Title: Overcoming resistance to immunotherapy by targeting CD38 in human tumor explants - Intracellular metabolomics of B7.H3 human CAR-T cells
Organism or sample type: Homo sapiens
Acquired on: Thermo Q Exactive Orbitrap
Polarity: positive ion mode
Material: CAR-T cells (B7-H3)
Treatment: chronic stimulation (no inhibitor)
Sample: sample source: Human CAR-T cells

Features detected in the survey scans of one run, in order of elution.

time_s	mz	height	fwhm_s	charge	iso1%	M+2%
108	313.238	2.8e5	17	-	-	-
108	357.168	2.3e5	6	-	-	-
108	341.232	2.2e5	8	-	-	-
108	253.217	2.0e5	12	-	-	-
110	329.005	1.1e6	14	-	-	-
110	299.162	9.3e5	9	-	-	-
110	243.183	7.2e5	16	-	-	-
110	171.138	5.0e5	12	-	-	-
110	299.222	3.7e5	12	-	-	-
110	329.269	3.2e5	12	-	-	-
110	115.076	2.6e5	19	-	-	-
110	321.144	2.4e5	6	-	-	-
110	285.206	2.3e5	13	-	-	-
110	286.202	2.0e5	10	-	-	-
111	518.276	7.6e5	16	1	28	-
111	235.165	4.7e5	10	-	-	-
111	147.040	4.4e5	12	-	-	-
111	164.079	3.1e5	17	-	-	-
111	396.202	3.1e5	12	-	-	-
111	149.055	2.4e5	9	-	-	-
111	211.170	2.3e5	16	-	-	-
111	522.357	2.2e5	14	-	-	-
111	293.197	2.2e5	7	-	-	-
112	364.151	1.0e6	12	1	22	-
112	240.121	8.5e5	13	-	-	-
112	345.275	6.6e5	12	-	-	-
112	288.254	5.2e5	14	-	-	-
112	290.171	4.4e5	10	-	-	-
112	320.171	2.6e5	10	-	-	-
112	169.123	2.5e5	14	-	-	-
112	288.290	2.4e5	14	-	-	-
112	244.227	2.3e5	14	-	-	-
112	267.171	2.3e5	10	-	-	-
112	230.175	2.0e5	6	-	-	-
113	316.212	1.4e6	13	1	19	-
113	276.196	7.5e5	16	1	31	-
113	309.227	4.8e5	10	-	-	-
113	269.139	3.7e5	13	-	-	-
113	235.154	3.2e5	9	-	-	-
113	524.373	3.0e5	16	-	-	-
113	267.196	2.7e5	16	-	-	-
113	370.356	2.7e5	22	-	-	-
113	209.154	2.2e5	22	-	-	-
113	238.180	2.1e5	17	-	-	-
113	121.101	2.1e5	14	-	-	-
113	281.174	2.0e5	8	-	-	-
113	139.087	2.0e5	10	-	-	-
114	239.128	1.1e6	10	-	-	-
114	224.056	6.6e5	10	-	-	-
114	496.341	4.9e5	17	-	-	-
114	225.149	3.7e5	12	-	-	-
114	280.137	3.7e5	21	-	-	-
114	269.211	3.4e5	10	-	-	-
114	101.060	3.4e5	10	-	-	-
114	367.133	2.0e5	6	-	-	-
114	181.123	2.0e5	9	-	-	-
115	192.139	1.2e6	12	1	15	-
115	261.110	3.1e5	9	-	-	-
115	219.123	3.0e5	6	-	-	-
115	188.129	3.0e5	13	-	-	-
115	221.139	2.7e5	10	-	-	-
115	236.150	2.7e5	8	-	-	-
115	239.055	2.3e5	6	-	-	-
117	390.072	1.4e6	9	-	-	-
117	296.132	1.0e6	12	1	26	-
117	113.060	8.0e5	9	-	-	-
117	217.108	5.3e5	20	-	-	-
117	207.159	3.4e5	7	-	-	-
117	362.135	3.1e5	9	-	-	-
117	255.159	3.1e5	8	-	-	-
117	238.093	3.0e5	7	-	-	-
117	272.186	2.4e5	7	-	-	-
117	243.048	2.3e5	5	-	-	-
117	425.108	2.2e5	8	-	-	-
117	221.066	2.2e5	7	-	-	-
118	163.133	9.7e5	9	-	-	-
118	403.125	7.8e5	13	-	-	-
118	273.168	3.9e5	10	-	-	-
118	242.175	3.3e5	13	-	-	-
118	200.165	2.9e5	26	-	-	-
118	153.091	2.7e5	17	-	-	-
118	608.386	2.4e5	9	-	-	-
118	254.175	2.3e5	21	-	-	-
118	446.297	2.2e5	8	-	-	-
118	172.170	2.0e5	6	-	-	-
119	210.149	1.7e6	12	1	17	-
119	336.156	1.7e6	9	1	15	-
119	249.160	9.2e5	10	1	21	-
119	239.176	9.0e5	12	-	-	-
119	220.134	8.8e5	9	-	-	-
119	315.145	7.5e5	21	-	-	-
119	371.327	7.4e5	16	-	-	-
119	520.334	5.8e5	10	-	-	-
119	387.130	5.6e5	10	-	-	-
119	564.360	3.5e5	12	-	-	-
119	301.130	3.1e5	14	-	-	-
119	290.269	3.1e5	20	-	-	-
119	327.146	3.0e5	10	-	-	-
119	253.144	2.7e5	13	-	-	-
119	123.081	2.7e5	20	-	-	-
119	360.119	2.6e5	21	-	-	-
119	284.170	2.6e5	6	-	-	-
119	235.071	2.5e5	9	-	-	-
119	302.306	2.4e5	16	-	-	-
120	438.170	9.0e5	8	1	22	-
120	380.164	8.6e5	9	1	29	-
120	117.055	4.9e5	8	-	-	-
120	202.119	4.7e5	20	-	-	-
120	256.127	3.6e5	6	-	-	-
120	159.065	2.7e5	20	-	-	-
120	324.166	2.3e5	6	-	-	-
120	123.117	2.0e5	16	-	-	-
121	272.259	1.1e6	13	1	24	-
121	373.062	1.1e6	8	-	-	-
121	114.037	8.9e5	8	-	-	-
121	352.133	6.4e5	9	-	-	-
121	307.111	3.5e5	8	-	-	-
121	159.113	3.4e5	20	-	-	-
121	274.202	3.2e5	8	-	-	-
122	432.281	1.3e6	9	1	21	-
122	331.140	1.1e6	13	-	-	-
122	280.129	1.0e6	9	-	-	-
122	211.072	9.0e5	10	-	-	-
122	476.307	8.1e5	10	-	-	-
122	259.119	7.2e5	12	-	-	-
122	360.061	7.1e5	9	-	-	-
122	237.170	5.6e5	8	-	-	-
122	334.140	5.5e5	9	-	-	-
122	209.092	4.5e5	21	-	-	-
122	314.161	3.6e5	26	-	-	-
122	306.109	2.8e5	21	-	-	-
122	370.151	2.7e5	12	-	-	-
122	285.095	2.4e5	7	-	-	-
122	177.128	2.3e5	7	-	-	-
122	254.111	2.0e5	7	-	-	-
122	209.165	2.0e5	12	-	-	-
124	151.098	1.9e6	5	-	-	-
124	97.076	1.8e6	5	-	-	-
124	110.072	1.8e6	12	-	-	-
124	154.098	1.7e6	5	-	-	-
124	240.232	1.5e6	13	-	-	-
124	136.087	1.5e6	5	-	-	-
124	126.103	1.2e6	6	-	-	-
124	149.082	1.1e6	6	-	-	-
124	181.109	1.0e6	6	-	-	-
124	139.098	9.7e5	7	-	-	-
124	155.093	9.5e5	6	-	-	-
124	167.093	9.4e5	5	-	-	-
124	111.092	8.9e5	9	-	-	-
124	169.109	8.7e5	8	-	-	-
124	115.087	8.6e5	6	-	-	-
124	156.077	8.3e5	6	-	-	-
124	165.114	8.1e5	10	-	-	-
124	138.103	8.0e5	6	-	-	-
124	128.082	7.9e5	12	-	-	-
124	202.109	7.8e5	6	-	-	-
124	175.098	7.6e5	6	-	-	-
124	313.130	7.4e5	15	-	-	-
124	150.103	7.4e5	5	-	-	-
124	194.104	7.0e5	9	-	-	-
124	123.067	6.1e5	13	-	-	-
124	208.120	5.5e5	17	-	-	-
124	153.114	5.5e5	7	-	-	-
124	183.102	5.4e5	8	-	-	-
124	223.119	5.1e5	9	-	-	-
124	192.125	4.9e5	7	-	-	-
124	144.077	4.5e5	6	-	-	-
124	269.186	4.0e5	10	-	-	-
124	198.186	3.7e5	17	-	-	-
124	150.066	3.7e5	35	-	-	-
124	135.067	3.5e5	17	-	-	-
124	289.212	2.8e5	7	-	-	-
124	228.124	2.8e5	14	-	-	-
124	237.134	2.6e5	6	-	-	-
124	186.149	2.5e5	16	-	-	-
125	119.082	1.5e6	7	-	-	-
125	87.092	7.3e5	14	-	-	-
125	128.118	5.9e5	12	-	-	-
125	285.135	3.7e5	13	-	-	-
125	99.092	3.0e5	9	-	-	-
125	221.165	2.5e5	12	-	-	-
126	309.127	1.9e6	8	1	23	-
126	388.255	1.6e6	9	1	20	-
126	222.124	1.4e6	14	-	-	-
126	210.088	5.9e5	14	-	-	-
126	268.093	5.7e5	14	-	-	-
126	266.173	5.2e5	7	-	-	-
126	223.108	3.9e5	17	-	-	-
126	210.170	2.7e5	5	-	-	-
127	193.144	1.8e6	8	-	-	-
127	323.088	8.3e5	20	-	-	-
127	327.202	6.4e5	7	-	-	-
127	229.109	5.7e5	14	-	-	-
127	196.061	5.4e5	8	-	-	-
127	312.146	4.5e5	16	-	-	-
127	111.081	3.5e5	15	-	-	-
127	229.157	3.0e5	7	-	-	-
127	223.155	2.1e5	5	-	-	-
128	353.146	7.2e5	9	-	-	-
128	215.126	4.3e5	7	-	-	-
128	270.085	3.0e5	8	-	-	-
129	97.076	1.9e6	5	-	-	-
129	315.265	1.6e6	7	-	-	-
129	250.132	1.4e6	7	-	-	-
129	179.093	1.2e6	15	-	-	-
129	163.098	1.1e6	9	-	-	-
129	135.102	1.1e6	7	-	-	-
129	246.243	1.1e6	15	-	-	-
129	193.109	9.4e5	7	-	-	-
129	145.097	9.2e5	8	-	-	-
129	170.093	7.6e5	13	-	-	-
129	164.093	6.7e5	7	-	-	-
129	158.118	6.6e5	14	-	-	-
129	169.109	6.5e5	8	-	-	-
129	141.077	6.4e5	5	-	-	-
129	165.103	6.1e5	9	-	-	-
129	117.066	6.0e5	9	-	-	-
129	102.066	5.9e5	14	-	-	-
129	144.113	5.3e5	10	-	-	-
129	87.055	4.9e5	12	-	-	-
129	255.050	4.9e5	7	-	-	-
129	129.066	4.1e5	21	-	-	-
129	189.114	4.0e5	7	-	-	-
129	198.113	3.6e5	20	-	-	-
129	348.118	3.4e5	10	-	-	-
129	117.091	3.2e5	12	-	-	-
129	288.145	3.0e5	6	-	-	-
129	100.063	2.8e5	6	-	-	-
129	257.114	2.7e5	17	-	-	-
131	421.136	1.8e6	8	1	21	-
131	278.114	1.6e6	12	-	-	-
131	212.165	1.4e6	6	-	-	-
131	155.118	1.3e6	7	-	-	-
131	176.082	1.2e6	17	-	-	-
131	260.135	1.2e6	5	-	-	-
131	156.139	1.1e6	9	-	-	-
131	261.135	1.1e6	7	-	-	-
131	218.093	1.0e6	10	-	-	-
131	359.099	9.9e5	6	-	-	-
131	218.103	9.7e5	7	-	-	-
131	251.103	9.1e5	21	-	-	-
131	303.145	9.0e5	10	-	-	-
131	130.087	8.8e5	8	-	-	-
131	255.107	7.7e5	7	-	-	-
131	242.285	7.5e5	14	-	-	-
131	165.076	6.7e5	8	-	-	-
131	226.071	6.6e5	9	-	-	-
131	168.078	6.4e5	5	-	-	-
131	219.113	6.0e5	8	-	-	-
131	435.152	5.3e5	12	-	-	-
131	161.092	5.1e5	8	-	-	-
131	221.092	5.1e5	13	-	-	-
131	263.114	4.9e5	34	-	-	-
131	303.136	4.6e5	5	-	-	-
131	234.088	4.5e5	17	-	-	-
131	152.107	4.5e5	20	-	-	-
131	202.087	4.4e5	9	-	-	-
131	174.076	4.4e5	12	-	-	-
131	361.151	4.4e5	35	-	-	-
131	237.160	4.2e5	13	-	-	-
131	240.098	4.0e5	7	-	-	-
131	154.123	4.0e5	14	-	-	-
131	246.088	3.7e5	17	-	-	-
131	107.061	3.3e5	12	-	-	-
131	362.135	3.1e5	7	-	-	-
131	242.112	3.1e5	5	-	-	-
131	235.108	2.9e5	12	-	-	-
131	163.087	2.9e5	12	-	-	-
131	241.140	2.6e5	6	-	-	-
131	329.172	2.5e5	8	-	-	-
131	332.124	2.2e5	5	-	-	-
131	102.092	2.2e5	32	-	-	-
132	340.176	1.8e6	7	-	-	-
132	294.109	1.5e6	12	-	-	-
132	299.149	1.5e6	7	-	-	-
132	269.113	1.5e6	14	-	-	-
132	338.099	1.3e6	6	-	-	-
132	181.097	9.7e5	8	-	-	-
132	324.119	8.6e5	10	-	-	-
132	223.140	7.9e5	5	-	-	-
132	238.083	7.7e5	8	-	-	-
132	228.087	7.6e5	7	-	-	-
132	187.144	7.6e5	16	-	-	-
132	321.131	6.9e5	8	-	-	-
132	305.157	6.8e5	7	-	-	-
132	261.087	6.6e5	10	-	-	-
132	269.101	6.4e5	17	-	-	-
132	216.124	5.7e5	15	-	-	-
132	204.087	5.6e5	10	-	-	-
132	195.114	5.5e5	15	-	-	-
132	198.149	5.5e5	5	-	-	-
132	249.087	5.4e5	28	-	-	-
132	256.093	5.2e5	9	-	-	-
132	304.093	5.1e5	12	-	-	-
132	194.081	4.9e5	6	-	-	-
132	261.098	4.8e5	16	-	-	-
132	180.102	4.5e5	10	-	-	-
132	264.098	4.5e5	16	-	-	-
132	274.151	4.5e5	9	-	-	-
132	253.155	4.1e5	8	-	-	-
132	246.135	4.1e5	10	-	-	-
132	257.077	3.9e5	9	-	-	-
132	319.141	3.8e5	10	-	-	-
132	258.170	3.7e5	7	-	-	-
132	277.130	3.7e5	35	-	-	-
132	296.133	3.7e5	8	-	-	-
132	281.114	3.7e5	7	-	-	-
132	349.151	3.2e5	25	-	-	-
132	275.115	3.2e5	14	-	-	-
132	292.092	3.1e5	29	-	-	-
132	225.160	3.1e5	14	-	-	-
132	191.082	3.0e5	29	-	-	-
132	253.082	3.0e5	10	-	-	-
132	219.077	2.9e5	13	-	-	-
132	179.118	2.8e5	9	-	-	-
132	361.114	2.6e5	9	-	-	-
132	140.107	2.5e5	28	-	-	-
132	350.135	2.4e5	8	-	-	-
132	204.076	2.3e5	57	-	-	-
132	257.150	2.3e5	51	-	-	-
133	262.151	1.8e6	7	-	-	-
133	347.085	1.7e6	8	-	-	-
133	279.098	1.7e6	41	-	-	-
133	211.108	1.6e6	15	-	-	-
133	174.149	1.5e6	9	-	-	-
133	284.133	1.4e6	7	-	-	-
133	227.103	1.4e6	9	-	-	-
133	184.170	1.1e6	7	-	-	-
133	266.114	1.0e6	59	-	-	-
133	276.098	9.8e5	15	-	-	-
133	180.066	8.7e5	20	-	-	-
133	162.076	7.3e5	13	-	-	-
133	322.104	6.9e5	15	-	-	-
133	218.212	6.9e5	14	-	-	-
133	244.119	6.7e5	22	-	-	-
133	260.103	6.6e5	12	-	-	-
133	240.143	5.8e5	9	-	-	-
133	259.151	5.4e5	6	-	-	-
133	304.129	5.0e5	10	-	-	-
133	404.157	4.9e5	9	-	-	-
133	328.151	4.9e5	29	-	-	-
133	341.171	4.4e5	8	-	-	-
133	145.072	4.3e5	6	-	-	-
133	269.077	4.1e5	8	-	-	-
133	318.108	3.5e5	8	-	-	-
133	199.001	3.4e5	9	-	-	-
133	272.101	3.3e5	6	-	-	-
133	375.130	3.2e5	12	-	-	-
133	154.087	3.0e5	39	-	-	-
133	230.140	3.0e5	57	-	-	-
133	291.109	3.0e5	21	-	-	-
133	273.135	2.9e5	23	-	-	-
133	289.130	2.8e5	16	-	-	-
133	291.146	2.7e5	17	-	-	-
133	210.076	2.7e5	9	-	-	-
133	225.124	2.7e5	41	-	-	-
134	225.087	1.5e6	14	-	-	-
134	200.146	9.1e5	12	-	-	-
134	341.098	8.9e5	14	-	-	-
134	153.103	7.3e5	23	-	-	-
134	222.156	4.1e5	21	-	-	-
134	252.108	3.7e5	10	-	-	-
134	321.156	3.5e5	8	-	-	-
134	363.080	3.4e5	9	-	-	-
134	184.134	2.5e5	20	-	-	-
134	263.103	2.4e5	17	-	-	-
134	141.103	2.1e5	10	-	-	-
135	250.092	2.2e5	9	-	-	-
136	234.077	1.2e6	24	-	-	-
136	283.030	9.0e5	26	-	-	-
136	244.082	8.3e5	13	-	-	-
136	189.064	6.6e5	17	-	-	-
136	234.097	5.3e5	21	-	-	-
136	168.069	4.2e5	27	-	-	-
136	125.108	4.1e5	21	-	-	-
136	400.245	2.2e5	60	-	-	-
137	342.093	1.8e6	33	1	15	-
137	274.092	1.7e6	15	-	-	-
137	233.104	9.0e5	19	-	-	-
137	194.085	8.7e5	24	-	-	-
137	133.076	5.7e5	22	-	-	-
137	211.046	4.9e5	22	-	-	-
137	206.045	4.7e5	19	-	-	-
137	179.082	4.1e5	34	-	-	-
137	156.102	3.0e5	49	-	-	-
137	354.130	2.7e5	24	-	-	-
137	141.019	2.6e5	12	-	-	-
137	226.108	2.3e5	15	-	-	-
139	201.040	6.1e5	15	-	-	-
139	240.064	2.9e5	19	-	-	-
139	281.125	2.2e5	12	-	-	-
140	184.061	1.6e6	14	1	14	-
140	212.150	7.0e5	16	-	-	-
140	305.077	5.5e5	19	-	-	-
140	174.113	3.4e5	33	-	-	-
140	209.045	3.1e5	7	-	-	-
141	217.105	1.8e6	16	-	-	-
141	200.056	6.9e5	13	-	-	-
141	252.135	4.0e5	30	-	-	-
141	140.035	2.6e5	14	-	-	-
